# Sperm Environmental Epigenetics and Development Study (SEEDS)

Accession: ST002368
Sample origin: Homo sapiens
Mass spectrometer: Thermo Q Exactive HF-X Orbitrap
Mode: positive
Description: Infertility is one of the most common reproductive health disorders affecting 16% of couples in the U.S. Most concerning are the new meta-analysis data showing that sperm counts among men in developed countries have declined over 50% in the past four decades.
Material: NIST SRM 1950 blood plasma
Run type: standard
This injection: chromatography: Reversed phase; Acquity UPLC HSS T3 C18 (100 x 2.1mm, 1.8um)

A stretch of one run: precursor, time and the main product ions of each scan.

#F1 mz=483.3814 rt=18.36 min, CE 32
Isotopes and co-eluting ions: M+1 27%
86.0961/4% 129.8849/4% 313.7910/4% 417.6754/4% 442.7563/4% 451.3533/6%
452.3603/8% 453.3704/100% 455.9170/5%

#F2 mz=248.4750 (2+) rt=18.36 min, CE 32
96.9380/28% 146.9751/31% 147.9908/24% 159.0664/34% 188.0219/47% 220.4447/47%
227.4519/100% 227.9568/29% 234.0292/28% 236.4579/52%

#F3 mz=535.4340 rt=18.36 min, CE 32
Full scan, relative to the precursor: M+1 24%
57.6429/3% 59.4886/3% 129.6665/3% 257.2144/4% 275.6818/4% 535.4374/100%

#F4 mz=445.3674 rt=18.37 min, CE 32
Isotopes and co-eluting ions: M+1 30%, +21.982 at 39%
57.0701/42% 69.0700/49% 83.0855/40% 86.0965/47% 95.0851/45% 137.0605/39%
139.0754/83% 163.0164/41% 184.0733/66% 445.3674/100%

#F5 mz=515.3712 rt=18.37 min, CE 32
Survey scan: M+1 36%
100.9474/32% 249.7433/36% 467.3492/54% 485.3556/100%

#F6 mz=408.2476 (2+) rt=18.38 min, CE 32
86.0963/56% 163.0161/18% 184.0730/55% 189.0078/17% 337.1678/25% 338.1654/47%
383.2644/18% 383.7638/36% 478.3314/100% 479.3340/17%

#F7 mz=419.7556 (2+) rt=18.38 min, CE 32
86.0964/49% 125.0001/17% 163.0154/23% 329.1714/14% 335.1669/17% 360.1847/29%
361.1830/96% 478.3293/100% 479.3327/21% 528.3452/21%

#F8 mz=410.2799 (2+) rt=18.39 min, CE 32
86.0964/14% 184.0735/100% 259.0020/7% 293.1519/25% 294.1598/13% 300.1601/8%
384.7592/15% 385.2617/31% 385.7610/40% 394.7661/11%

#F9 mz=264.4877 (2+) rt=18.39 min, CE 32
146.9744/18% 220.4436/26% 227.4516/100% 227.9519/32% 229.4487/13% 234.4592/42%
234.9603/14% 236.4571/46% 243.4653/17% 289.9179/14%

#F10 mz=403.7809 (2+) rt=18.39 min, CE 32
86.0961/26% 124.9993/8% 163.0146/9% 184.0738/20% 295.1507/6% 302.7557/6%
303.2181/8% 329.2325/100% 330.2325/16% 478.3287/60%

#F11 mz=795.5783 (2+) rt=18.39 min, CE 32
125.0001/7% 146.9819/34% 184.0735/100% 528.3459/3% 590.5216/7% 611.5016/3%
612.5051/26% 736.4974/22% 795.5696/53% 806.5694/6%

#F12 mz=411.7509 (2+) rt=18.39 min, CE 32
86.0965/24% 125.0001/8% 184.0735/100% 185.0765/6% 294.1527/9% 295.1571/6%
345.2103/8% 386.2607/27% 386.7627/9% 462.3358/22%

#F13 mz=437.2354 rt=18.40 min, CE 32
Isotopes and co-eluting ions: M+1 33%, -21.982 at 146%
86.0968/3% 152.1527/2% 184.0742/7% 203.8851/4% 305.2238/2% 437.2350/100%

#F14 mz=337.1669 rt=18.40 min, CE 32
174.9909/25% 189.0061/56% 202.8740/93% 218.8668/100% 219.8737/27% 220.8840/95%
225.0416/27% 290.9641/89% 308.9783/80% 337.1688/63%

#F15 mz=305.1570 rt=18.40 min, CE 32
67.9350/17% 201.8657/19% 202.8732/45% 203.8795/15% 218.8680/51% 219.8745/20%
220.8839/70% 242.9050/10% 290.9623/19% 305.1576/100%

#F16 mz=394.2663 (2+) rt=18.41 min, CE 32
86.0967/21% 184.0734/100% 293.1529/15% 327.2173/27% 349.4082/18% 377.7980/19%
384.7625/51% 385.2656/21% 385.7622/32% 386.7943/10%

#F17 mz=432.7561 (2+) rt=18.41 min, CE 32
86.0965/58% 125.0002/26% 163.0158/25% 184.0737/100% 189.0049/14% 385.7611/10%
478.3296/67% 479.3385/14% 506.3612/58% 507.3619/12%

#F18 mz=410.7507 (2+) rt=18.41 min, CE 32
86.0965/18% 184.0736/100% 259.0015/9% 293.1523/11% 359.1680/13% 385.2609/25%
385.7606/35% 386.2611/15% 394.7659/9% 462.3345/15%

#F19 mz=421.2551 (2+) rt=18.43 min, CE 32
86.0965/68% 125.0003/20% 163.0160/25% 184.0738/67% 364.1826/21% 478.3288/100%
479.3315/17% 504.3477/21% 506.3605/12% 528.3475/14%

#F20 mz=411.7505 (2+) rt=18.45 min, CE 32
86.0964/44% 125.0000/14% 163.0163/11% 184.0737/75% 314.1673/18% 332.1753/25%
386.2619/24% 462.3310/17% 478.3293/100% 479.3331/14%

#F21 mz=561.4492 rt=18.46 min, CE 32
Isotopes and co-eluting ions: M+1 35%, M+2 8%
285.2412/1% 561.4498/100%

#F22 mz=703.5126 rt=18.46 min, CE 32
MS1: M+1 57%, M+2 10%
86.0966/6% 120.9661/1% 125.0002/4% 184.0735/61% 423.2753/3% 447.2706/2%
605.4966/1% 703.5120/100%

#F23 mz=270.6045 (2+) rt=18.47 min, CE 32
135.1172/49% 140.9849/46% 161.1342/47% 175.1491/52% 200.8974/89% 214.9131/100%
216.8842/67% 218.8914/66% 228.9408/96% 256.0037/77%

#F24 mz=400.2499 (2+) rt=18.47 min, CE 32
81.0704/8% 86.0965/41% 95.0852/8% 124.9999/9% 184.0737/68% 189.0061/9%
337.1683/15% 338.1657/50% 462.3346/100% 463.3362/22%

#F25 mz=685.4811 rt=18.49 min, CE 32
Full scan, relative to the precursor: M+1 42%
67.0544/1% 91.0541/1% 95.0852/1% 184.0744/1% 325.2151/1% 327.2301/1%
359.2591/1% 381.2404/2% 383.2569/2% 685.4720/100%

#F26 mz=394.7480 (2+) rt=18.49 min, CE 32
57.0701/52% 71.0862/38% 86.0966/62% 184.0734/63% 218.8712/42% 329.1815/68%
349.9118/37% 366.2961/39% 366.9391/42% 478.3267/100%

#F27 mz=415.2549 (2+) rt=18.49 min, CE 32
86.0965/44% 124.9998/18% 163.0138/16% 184.0729/31% 337.1653/14% 338.1659/42%
339.1693/11% 492.3452/100% 493.3496/24% 502.3296/12%

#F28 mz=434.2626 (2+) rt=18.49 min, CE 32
86.0964/61% 125.0004/20% 163.0152/19% 184.0737/85% 189.0056/16% 364.1811/26%
445.2738/11% 504.3436/100% 505.3478/22% 528.3415/21%

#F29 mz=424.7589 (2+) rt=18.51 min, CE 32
86.0965/27% 104.1069/7% 125.0010/8% 140.9845/6% 184.0735/100% 345.2096/8%
365.1956/8% 462.3300/9% 488.3504/31% 489.3482/5%

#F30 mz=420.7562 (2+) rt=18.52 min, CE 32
86.0963/52% 124.9996/21% 163.0154/23% 184.0741/44% 189.0075/13% 364.1811/18%
478.3288/100% 479.3325/20% 504.3479/12% 506.3625/20%

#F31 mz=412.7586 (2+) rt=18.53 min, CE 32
71.0856/15% 85.1016/9% 86.0964/35% 104.1071/15% 125.0003/11% 184.0735/100%
360.1710/8% 362.1640/11% 464.3501/80% 465.3541/15%

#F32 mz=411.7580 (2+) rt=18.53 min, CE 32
71.0855/19% 85.1012/13% 86.0964/42% 104.1072/19% 184.0735/36% 358.1692/28%
359.1670/83% 360.1707/14% 464.3495/100% 465.3550/19%

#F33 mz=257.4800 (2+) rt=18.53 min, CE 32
125.0270/40% 180.9621/68% 194.9771/45% 196.9568/73% 202.8851/48% 210.9727/100%
217.8845/27% 218.8816/38% 224.9886/29% 227.4513/20%

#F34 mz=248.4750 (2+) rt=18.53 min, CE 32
146.9740/34% 147.9909/23% 159.0656/33% 188.0227/39% 220.4449/42% 227.4518/100%
227.9519/28% 229.4506/21% 236.4578/36% 289.9177/24%

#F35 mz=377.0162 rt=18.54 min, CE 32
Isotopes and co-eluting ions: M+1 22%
202.8733/23% 278.9431/24% 296.9543/34% 321.3807/22% 328.4031/24% 337.4043/19%
340.4045/33% 348.4078/33% 349.4067/100% 358.4131/24%

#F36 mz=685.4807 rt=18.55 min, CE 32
88.0019/57% 184.0717/68% 302.7472/75% 302.8190/100% 313.1445/66%

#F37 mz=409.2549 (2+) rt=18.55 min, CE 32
86.0965/35% 124.9998/11% 163.0155/18% 184.0739/22% 190.0022/8% 340.1812/55%
419.2539/9% 478.3298/100% 479.3321/24% 504.3465/13%

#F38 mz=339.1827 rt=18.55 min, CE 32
174.9902/61% 185.0117/67% 189.0056/100% 199.0275/44% 202.8738/60% 203.0215/49%
220.8842/54% 304.9412/39% 310.9302/58% 322.9517/56%

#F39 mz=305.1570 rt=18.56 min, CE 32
67.9350/16% 201.8655/18% 202.8733/45% 203.8798/14% 218.8678/50% 219.8753/19%
220.8838/69% 234.8997/11% 290.9628/20% 305.1575/100%

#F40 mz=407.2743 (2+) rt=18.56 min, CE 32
86.0964/43% 124.9997/17% 184.0735/100% 335.1690/26% 336.1857/29% 337.1826/63%
355.1934/20% 397.7703/18% 398.7682/34% 478.3289/100%

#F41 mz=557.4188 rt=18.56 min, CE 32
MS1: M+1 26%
217.0850/14% 232.1067/61% 500.3472/13% 501.3506/60% 557.4203/100%

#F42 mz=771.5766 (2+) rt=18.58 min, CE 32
125.0001/7% 146.9820/11% 164.0087/7% 184.0736/100% 185.0768/8% 478.3292/7%
504.3450/15% 729.4849/11% 760.5898/8% 782.5664/14%

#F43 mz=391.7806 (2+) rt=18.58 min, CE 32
86.0965/41% 149.0232/66% 266.9820/26% 282.9383/31% 300.9470/33% 323.2433/97%
341.2551/61% 376.9228/31% 478.3274/100% 488.3017/25%

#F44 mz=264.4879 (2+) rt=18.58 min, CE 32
146.9743/18% 220.4436/24% 227.4515/100% 227.9514/33% 234.4596/37% 234.9604/15%
236.4567/47% 236.9555/14% 243.4645/16% 289.9176/15%

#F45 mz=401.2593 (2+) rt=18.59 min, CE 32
57.0702/10% 71.0859/14% 85.1012/10% 86.0964/37% 184.0733/54% 189.0047/16%
337.1697/21% 338.1634/33% 464.3503/100% 465.3519/17%

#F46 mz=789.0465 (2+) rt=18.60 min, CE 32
124.9999/9% 163.0156/13% 184.0735/14% 478.3292/58% 479.3327/11% 496.2332/16%
504.3447/100% 505.3482/21% 577.5189/20% 1073.7456/10%

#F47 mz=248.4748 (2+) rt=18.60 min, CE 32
146.9748/29% 159.0658/27% 188.0224/38% 220.4446/43% 227.4528/100% 227.9526/36%
229.4498/24% 234.0308/25% 236.4582/35% 289.9209/21%

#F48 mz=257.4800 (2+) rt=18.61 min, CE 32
125.0273/32% 140.0689/19% 180.9618/70% 194.9780/31% 196.9573/60% 202.8867/43%
210.9719/100% 217.8815/27% 218.8807/25% 224.9882/33%

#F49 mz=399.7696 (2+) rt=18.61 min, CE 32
86.0964/45% 125.0001/16% 184.0740/22% 311.2927/22% 321.2098/100% 335.1658/35%
339.2206/69% 464.3460/26% 478.3286/99% 479.3368/18%

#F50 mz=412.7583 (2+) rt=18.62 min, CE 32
86.0961/37% 100.1118/17% 125.0005/11% 184.0736/100% 185.0110/14% 189.0082/19%
301.1419/30% 339.1806/15% 464.3463/29% 488.3563/38%

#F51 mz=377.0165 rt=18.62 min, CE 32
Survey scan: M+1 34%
202.8724/17% 296.9547/23% 316.9601/13% 321.3777/18% 328.3999/20% 340.4025/28%
346.9153/12% 348.4098/23% 349.4080/100% 358.4138/26%

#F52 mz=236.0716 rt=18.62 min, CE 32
51.9402/19% 83.9296/22% 106.9632/18% 107.9614/100% 108.9588/20% 125.9722/39%
127.9677/20% 174.0059/74% 175.9966/22% 176.0219/45%

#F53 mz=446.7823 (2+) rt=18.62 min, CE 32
86.0965/80% 125.0005/27% 163.0163/36% 181.0259/17% 184.0743/56% 339.1809/17%
478.3308/94% 504.3468/28% 506.3601/100% 507.3628/32%

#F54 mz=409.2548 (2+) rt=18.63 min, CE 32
86.0964/37% 125.0000/11% 163.0153/17% 184.0734/11% 185.0107/8% 190.0049/9%
340.1813/54% 419.2560/10% 478.3297/100% 479.3322/23%

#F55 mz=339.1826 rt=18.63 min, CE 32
174.9899/59% 185.0114/63% 189.0057/93% 202.8736/100% 203.0214/50% 218.8680/58%
220.8840/80% 304.9419/67% 310.9305/93% 322.9518/84%

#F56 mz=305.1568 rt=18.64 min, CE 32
67.9350/18% 201.8656/22% 202.8734/50% 203.8795/16% 218.8681/58% 219.8748/22%
220.8839/77% 234.8992/13% 290.9627/23% 305.1577/100%

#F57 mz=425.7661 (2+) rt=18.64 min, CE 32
69.0700/7% 83.0856/7% 86.0964/30% 104.1071/11% 125.0003/11% 184.0734/100%
359.1658/7% 362.1645/8% 490.3661/51% 491.3692/13%

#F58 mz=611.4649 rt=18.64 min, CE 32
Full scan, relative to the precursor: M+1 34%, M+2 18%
57.0698/14% 71.0853/12% 85.1010/12% 97.1013/7% 302.8160/9% 504.1553/7%
520.6674/6% 611.4682/100%

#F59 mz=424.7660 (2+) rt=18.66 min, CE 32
69.0700/18% 86.0965/46% 104.1074/18% 184.0735/39% 281.6512/23% 358.1690/31%
359.1672/84% 360.1693/12% 490.3652/100% 491.3737/22%

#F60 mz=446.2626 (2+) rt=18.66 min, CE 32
86.0964/42% 125.0003/17% 155.9626/8% 163.0154/19% 184.0735/52% 189.0051/7%
386.1640/6% 506.3610/100% 507.3640/20% 550.3284/6%
